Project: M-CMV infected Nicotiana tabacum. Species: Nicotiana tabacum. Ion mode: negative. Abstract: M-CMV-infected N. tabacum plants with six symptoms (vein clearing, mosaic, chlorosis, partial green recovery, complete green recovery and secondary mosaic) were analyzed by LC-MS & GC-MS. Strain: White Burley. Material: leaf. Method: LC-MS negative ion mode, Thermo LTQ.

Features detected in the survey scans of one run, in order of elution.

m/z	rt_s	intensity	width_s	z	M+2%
627.6	323	2.5e4	2	1	25
593.5	323	2.9e4	3	1	-
685.6	323	1.2e4	2	1	-
321.3	323	1.1e4	2	-	-
421.4	323	9.4e3	2	-	-
254.4	324	7.3e6	1	1	2
815.7	324	9.4e4	6	1	23
641.5	324	4.8e4	3	1	12
914.4	324	2.8e4	13	-	-
431.4	324	2.6e4	3	1	-
300.3	324	1.4e4	2	-	-
860.2	324	9.1e3	3	-	-
239.3	324	8.4e3	2	-	-
253.5	324	1.6e6	2	-	-
509.4	324	2.9e5	1	1	6
505.4	324	1.2e5	2	1	-
507.5	324	8.3e4	2	-	-
353.3	324	3.0e4	1	1	16
586.4	324	9.2e3	1	1	-
352.3	324	8.4e3	2	-	-
467.6	324	8.4e3	2	-	-
600.4	324	7.7e3	1	-	-
653.4	325	3.2e4	1	1	-
699.6	325	8.3e3	2	-	-
227.2	325	3.4e5	2	1	2
655.5	325	9.7e4	2	1	-
397.4	325	1.4e4	2	-	-
277.3	325	1.1e6	2	1	2
485.2	325	5.2e4	1	1	-
295.3	325	4.2e4	2	1	-
221.2	325	9.5e3	2	-	-
723.4	325	9.4e3	3	1	-
187.2	325	8.4e3	4	-	-
595.4	326	4.1e4	2	1	-
520.4	326	2.0e4	2	1	-
325.4	326	2.9e5	2	1	9
669.6	326	1.4e5	2	1	12
386.9	326	8.9e4	2	1	8
334.4	326	2.2e4	3	-	-
657.8	326	1.2e4	2	-	-
386.2	326	1.1e4	2	-	-
441.4	326	9.8e3	2	-	-
335.2	326	9.8e3	3	-	-
409.0	326	9.3e3	2	-	-
770.6	326	7.5e3	2	-	-
667.5	327	1.3e4	3	-	-
723.6	327	7.9e3	3	1	-
293.3	327	7.0e4	2	1	-
379.5	327	2.4e4	1	-	-
411.4	327	2.1e4	2	1	-
354.9	327	1.7e4	2	-	-
668.8	327	9.9e3	4	-	-
579.4	327	9.5e3	3	-	-
485.2	327	6.2e4	2	1	8
171.2	327	2.0e4	2	-	-
157.2	327	2.0e4	3	-	-
329.3	327	9.8e3	11	-	-
244.3	327	9.7e3	3	1	-
301.3	328	5.3e4	2	1	-
683.7	328	3.0e4	2	1	-
681.6	328	2.6e4	2	1	-
595.4	328	2.5e4	2	-	-
242.3	328	2.5e4	4	1	-
459.4	328	1.9e4	3	1	-
775.5	328	8.2e3	11	-	-
407.4	328	7.8e3	4	-	-
392.4	328	7.7e3	4	-	-
653.5	328	3.2e4	2	1	-
935.4	328	1.3e4	7	1	-
307.4	328	8.4e3	2	-	-
271.3	329	3.2e5	2	1	2
507.4	329	8.4e4	2	1	-
433.4	329	8.2e4	2	1	-
270.6	329	4.5e4	3	-	-
269.3	329	6.2e4	2	-	-
695.6	329	3.1e4	3	1	-
697.5	329	2.3e4	4	1	-
241.3	329	1.3e5	2	-	-
848.3	329	1.4e4	23	-	-
299.4	329	1.1e4	2	-	-
481.4	330	1.9e5	2	1	-
474.5	330	7.9e3	2	-	-
279.4	330	6.3e5	2	1	-
339.4	330	1.5e5	2	1	10
400.9	330	4.5e4	2	1	-
394.4	330	1.7e4	2	-	-
291.4	330	1.2e4	2	-	-
675.4	331	3.9e5	2	1	10
483.4	331	2.3e5	2	1	-
709.7	331	8.8e3	2	-	-
467.3	331	7.5e3	2	-	-
253.3	331	1.2e5	2	-	-
555.5	331	3.2e4	3	1	-
337.4	331	2.1e4	2	-	-
495.4	331	8.4e3	2	-	-
371.2	331	7.8e3	2	-	-
205.2	331	8.3e4	2	1	-
487.4	331	1.3e4	2	-	-
775.0	331	9.3e3	9	-	-
655.5	331	8.9e3	2	-	-
295.4	331	8.6e3	2	-	-
331.4	332	3.2e5	23	1	-
111.9	332	4.8e4	188	-	-
447.5	332	3.4e4	3	1	-
793.7	332	3.3e4	6	1	24
712.6	332	3.1e4	6	1	-
186.1	332	3.0e4	84	-	-
862.3	332	2.5e4	17	1	-
485.5	332	2.0e4	3	-	-
106.9	332	1.8e4	39	-	-
373.3	332	1.7e4	3	1	-
471.5	332	1.2e4	1	1	-
859.2	332	1.2e4	11	-	-
460.9	332	1.1e4	3	-	-
860.5	332	1.1e4	13	-	-
821.7	332	1.0e4	11	-	-
644.8	332	9.3e3	9	-	-
546.9	332	9.1e3	2	-	-
357.4	332	8.6e3	4	-	-
834.7	332	7.7e3	2	-	-
345.4	332	4.3e5	45	1	-
305.2	332	3.7e5	2	1	4
403.5	332	8.6e4	45	-	-
297.4	332	5.5e4	3	1	-
571.5	332	4.6e4	2	-	-
267.4	332	2.6e4	2	1	-
517.5	332	2.4e4	4	-	-
861.3	332	2.2e4	21	-	-
718.7	332	2.1e4	4	-	-
406.7	332	1.3e4	6	-	-
359.4	332	1.2e4	16	-	-
317.2	332	1.0e4	2	-	-
398.8	332	8.7e3	3	-	-
669.6	333	1.4e4	2	-	-
675.3	333	2.8e5	2	1	9
483.4	333	1.6e5	2	1	-
461.4	333	5.4e4	2	1	-
489.3	333	4.6e4	2	1	-
409.4	333	3.9e4	2	1	-
697.4	333	1.9e4	4	-	-
699.5	333	1.3e4	2	1	-
435.5	333	7.9e3	4	-	-
286.5	333	1.7e5	2	1	-
285.5	333	4.9e4	2	-	-
381.4	333	1.3e4	2	1	-
683.6	334	2.3e4	2	1	-
355.3	334	1.9e4	3	-	-
487.3	334	1.0e4	2	-	-
301.1	334	2.8e4	2	1	16
725.5	334	1.5e4	2	1	-
872.9	334	9.2e3	3	-	-
255.3	335	7.4e6	2	1	2
511.1	335	5.9e5	2	1	-
473.4	335	5.9e5	2	1	6
601.2	335	1.9e4	2	-	-
587.3	335	1.6e4	2	-	-
847.3	335	1.5e4	19	-	-
919.3	335	1.2e4	2	-	-
588.3	335	1.2e4	2	-	-
701.6	335	1.1e4	2	-	-
396.4	335	1.0e4	2	-	-
741.6	335	9.1e3	6	1	19
658.9	335	7.8e3	3	-	-
534.8	335	1.1e5	2	1	5
509.5	335	4.9e4	2	-	-
884.9	335	1.3e4	5	-	-
918.4	335	1.2e4	2	-	-
875.7	335	1.2e4	16	1	-
849.4	335	1.1e4	4	-	-
804.9	335	9.0e3	2	1	-
513.2	336	1.8e5	2	1	9
348.5	336	1.2e4	2	-	-
888.3	336	1.2e4	19	-	-
371.3	336	1.0e4	2	-	-
698.6	336	9.8e3	2	-	-
457.5	336	9.2e3	2	1	-
373.0	336	8.0e3	2	-	-
471.6	336	1.2e4	2	-	-
401.3	336	8.3e3	2	-	-
859.3	336	7.6e3	4	-	-
476.5	336	2.7e4	2	1	-
495.5	336	9.1e3	4	1	-
352.5	336	7.9e3	2	-	-
592.1	337	2.0e4	2	1	-
423.5	337	1.1e4	2	-	-
578.2	337	1.0e4	2	1	-
281.4	337	1.1e6	2	1	-
254.6	337	3.0e4	6	-	-
936.7	337	1.8e4	2	-	-
562.9	337	1.5e4	2	-	-
563.8	337	1.0e4	2	1	-
677.3	338	5.2e4	2	1	-
485.5	338	4.4e4	2	1	-
184.1	338	1.7e4	66	-	-
489.4	338	7.6e3	1	1	-
613.3	338	7.5e3	2	-	-
313.4	338	2.1e4	2	1	-
513.3	338	1.5e5	2	1	6
437.4	338	3.6e4	2	1	10
859.2	338	9.3e3	8	-	-
